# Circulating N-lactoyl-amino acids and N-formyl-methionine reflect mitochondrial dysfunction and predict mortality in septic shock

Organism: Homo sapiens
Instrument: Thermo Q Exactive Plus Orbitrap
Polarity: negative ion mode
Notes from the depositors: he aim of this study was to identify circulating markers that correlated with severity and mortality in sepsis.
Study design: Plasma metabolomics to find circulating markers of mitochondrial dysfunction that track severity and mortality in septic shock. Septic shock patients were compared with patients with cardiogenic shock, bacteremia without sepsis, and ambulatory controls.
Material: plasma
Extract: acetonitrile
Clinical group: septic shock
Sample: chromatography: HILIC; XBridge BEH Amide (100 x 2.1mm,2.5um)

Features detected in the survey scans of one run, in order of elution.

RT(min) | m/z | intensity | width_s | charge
3.68 | 178.018 | 2.6e5 | 6 | -
3.68 | 119.045 | 2.2e5 | 19 | -
3.68 | 138.056 | 1.8e5 | 14 | -
3.68 | 116.018 | 1.6e5 | 6 | -
3.68 | 397.070 | 1.4e5 | 7 | -
3.68 | 485.166 | 1.3e5 | 7 | -
3.68 | 363.167 | 1.2e5 | 6 | -
3.68 | 611.380 | 9.6e4 | 7 | -
3.68 | 108.920 | 8.9e4 | 20 | -
3.68 | 165.019 | 8.3e4 | 6 | -
3.68 | 284.267 | 7.9e4 | 22 | -
3.70 | 245.094 | 6.9e5 | 6 | -
3.70 | 219.114 | 6.3e5 | 5 | -
3.70 | 401.101 | 4.5e5 | 7 | -
3.70 | 430.091 | 4.2e5 | 6 | -
3.70 | 142.973 | 4.0e5 | 25 | -
3.70 | 517.302 | 2.8e5 | 5 | -
3.70 | 281.249 | 2.7e5 | 26 | -
3.70 | 91.055 | 1.9e5 | 3 | -
3.70 | 123.949 | 1.5e5 | 21 | -
3.70 | 303.233 | 1.2e5 | 15 | -
3.70 | 168.030 | 1.2e5 | 7 | -
3.70 | 838.006 | 9.9e4 | 8 | -
3.70 | 107.025 | 8.7e4 | 6 | -
3.70 | 84.045 | 7.1e4 | 8 | -
3.70 | 118.970 | 6.2e4 | 17 | -
3.71 | 117.019 | 8.9e5 | 15 | -
3.71 | 150.056 | 7.5e5 | 8 | -
3.71 | 131.035 | 6.1e5 | 13 | -
3.71 | 112.999 | 6.0e5 | 13 | -
3.71 | 288.779 | 5.4e5 | 13 | -
3.71 | 248.096 | 4.3e5 | 6 | -
3.71 | 321.056 | 3.9e5 | 5 | -
3.71 | 261.008 | 3.6e5 | 7 | -
3.71 | 245.012 | 3.4e5 | 5 | -
3.71 | 190.051 | 2.6e5 | 7 | -
3.71 | 105.019 | 2.3e5 | 15 | -
3.71 | 452.192 | 2.2e5 | 7 | -
3.71 | 159.066 | 2.1e5 | 14 | -
3.71 | 243.124 | 1.8e5 | 9 | -
